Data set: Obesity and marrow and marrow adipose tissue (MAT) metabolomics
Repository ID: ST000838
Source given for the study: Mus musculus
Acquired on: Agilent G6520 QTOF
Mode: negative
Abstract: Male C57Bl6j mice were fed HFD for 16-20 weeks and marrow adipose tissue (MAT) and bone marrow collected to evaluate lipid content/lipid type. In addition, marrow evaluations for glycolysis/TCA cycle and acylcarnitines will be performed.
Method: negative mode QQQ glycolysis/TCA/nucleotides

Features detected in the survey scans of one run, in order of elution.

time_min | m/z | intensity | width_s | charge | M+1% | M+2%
0.16 | 326.026 | 9.4e2 | 9 | - | - | -
0.27 | 119.019 | 1.2e3 | 7 | - | - | -
0.27 | 365.035 | 8.0e2 | 30 | - | - | -
0.29 | 253.219 | 7.5e2 | 11 | - | - | -
0.31 | 430.974 | 8.4e2 | 18 | - | - | -
0.31 | 331.099 | 7.6e2 | 7 | - | - | -
0.31 | 317.096 | 7.5e2 | 21 | - | - | -
0.34 | 253.018 | 1.0e3 | 13 | - | - | -
0.34 | 270.902 | 1.0e3 | 6 | - | - | -
0.34 | 402.997 | 8.4e2 | 24 | - | - | -
0.34 | 275.107 | 7.8e2 | 21 | - | - | -
0.36 | 313.908 | 8.6e2 | 13 | - | - | -
0.37 | 488.282 | 7.6e2 | 5 | - | - | -
0.39 | 193.057 | 1.0e3 | 20 | - | - | -
0.40 | 241.218 | 7.8e2 | 28 | - | - | -
0.44 | 263.055 | 8.7e2 | 6 | - | - | -
0.47 | 270.905 | 7.6e2 | 8 | - | - | -
0.49 | 388.131 | 9.4e2 | 6 | - | - | -
0.50 | 293.891 | 7.3e2 | 22 | - | - | -
0.54 | 250.044 | 1.2e3 | 14 | - | - | -
0.54 | 341.033 | 1.1e3 | 19 | - | - | -
0.54 | 297.034 | 8.4e2 | 5 | - | - | -
0.55 | 263.057 | 1.1e3 | 11 | - | - | -
0.55 | 259.924 | 9.3e2 | 64 | - | - | -
0.55 | 388.136 | 7.9e2 | 8 | - | - | -
0.57 | 119.021 | 1.3e3 | 10 | - | - | -
0.57 | 211.934 | 1.3e3 | 95 | - | - | -
0.57 | 276.055 | 1.1e3 | 19 | - | - | -
0.57 | 280.986 | 1.1e3 | 67 | - | - | -
0.59 | 347.089 | 8.8e2 | 6 | - | - | -
0.60 | 257.926 | 1.2e3 | 32 | - | - | -
0.60 | 265.150 | 1.0e3 | 32 | - | - | -
0.60 | 461.272 | 9.3e2 | 23 | - | - | -
0.64 | 257.929 | 1.1e3 | 12 | - | - | -
0.65 | 270.904 | 9.6e2 | 7 | - | - | -
0.65 | 275.108 | 8.5e2 | 15 | - | - | -
0.69 | 316.069 | 1.1e3 | 9 | - | - | -
0.70 | 489.275 | 1.1e3 | 6 | - | - | -
0.70 | 529.293 | 7.9e2 | 28 | - | - | -
0.72 | 347.093 | 9.4e2 | 6 | - | - | -
0.72 | 331.100 | 8.4e2 | 33 | - | - | -
0.72 | 444.978 | 8.0e2 | 8 | - | - | -
0.72 | 276.936 | 7.9e2 | 43 | - | - | -
0.74 | 515.279 | 8.7e2 | 50 | - | - | -
0.74 | 529.285 | 7.6e2 | 15 | - | - | -
0.75 | 260.923 | 9.5e2 | 11 | - | - | -
0.77 | 270.908 | 8.3e2 | 5 | - | - | -
0.79 | 281.250 | 1.3e3 | 32 | - | - | -
0.79 | 341.034 | 9.1e2 | 16 | - | - | -
0.80 | 293.179 | 1.1e3 | 17 | - | - | -
0.82 | 250.041 | 1.3e3 | 18 | - | - | -
0.84 | 253.221 | 9.2e2 | 25 | - | - | -
0.87 | 212.932 | 1.2e3 | 45 | - | - | -
0.87 | 235.924 | 9.0e2 | 27 | - | - | -
0.89 | 488.282 | 8.1e2 | 10 | - | - | -
0.90 | 253.019 | 1.1e3 | 17 | - | - | -
0.90 | 332.920 | 9.1e2 | 32 | - | - | -
0.94 | 275.108 | 1.0e3 | 26 | - | - | -
0.95 | 389.123 | 8.0e2 | 56 | - | - | -
0.97 | 329.095 | 1.2e3 | 68 | - | - | -
0.97 | 250.983 | 1.2e3 | 33 | - | - | -
0.99 | 276.052 | 1.3e3 | 58 | - | - | -
1.00 | 430.979 | 9.0e2 | 53 | - | - | -
1.00 | 241.219 | 8.7e2 | 50 | - | - | -
1.02 | 332.919 | 1.2e3 | 43 | - | - | -
1.03 | 370.871 | 1.3e3 | 52 | - | - | -
1.03 | 486.256 | 9.2e2 | 36 | - | - | -
1.05 | 326.024 | 9.7e2 | 28 | - | - | -
1.05 | 270.907 | 9.6e2 | 12 | - | - | -
1.05 | 489.283 | 9.2e2 | 35 | - | - | -
1.05 | 434.975 | 7.9e2 | 45 | - | - | -
1.07 | 480.971 | 7.8e2 | 14 | - | - | -
1.08 | 461.273 | 8.8e2 | 19 | - | - | -
1.08 | 444.979 | 8.4e2 | 30 | - | - | -
1.12 | 177.042 | 1.2e3 | 54 | - | - | -
1.13 | 119.020 | 1.4e3 | 64 | - | - | -
1.13 | 263.059 | 1.2e3 | 34 | - | - | -
1.13 | 335.905 | 1.1e3 | 76 | - | - | -
1.13 | 501.267 | 8.4e2 | 39 | - | - | -
1.15 | 330.978 | 1.3e3 | 29 | - | - | -
1.15 | 281.251 | 1.2e3 | 34 | - | - | -
1.15 | 293.182 | 8.7e2 | 35 | - | - | -
1.17 | 356.998 | 1.2e3 | 24 | - | - | -
1.17 | 257.927 | 9.7e2 | 20 | - | - | -
1.20 | 297.031 | 1.0e3 | 49 | - | - | -
1.22 | 250.039 | 1.1e3 | 15 | - | - | -
1.22 | 265.151 | 9.8e2 | 60 | - | - | -
1.23 | 314.910 | 1.5e3 | 31 | - | - | -
1.23 | 253.016 | 8.4e2 | 10 | - | - | -
1.23 | 111.004 | 7.9e2 | 33 | - | - | -
1.25 | 337.902 | 1.1e3 | 71 | - | - | -
1.27 | 250.044 | 1.1e3 | 20 | - | - | -
1.28 | 270.903 | 1.1e3 | 33 | - | - | -
1.32 | 470.261 | 7.5e2 | 23 | - | - | -
1.33 | 331.098 | 8.4e2 | 19 | - | - | -
1.33 | 273.887 | 7.7e2 | 25 | - | - | -
1.35 | 290.911 | 1.6e3 | 43 | - | - | -
1.35 | 257.930 | 1.3e3 | 30 | - | - | -
1.35 | 273.884 | 8.4e2 | 13 | - | - | -
1.37 | 250.981 | 1.2e3 | 8 | - | - | -
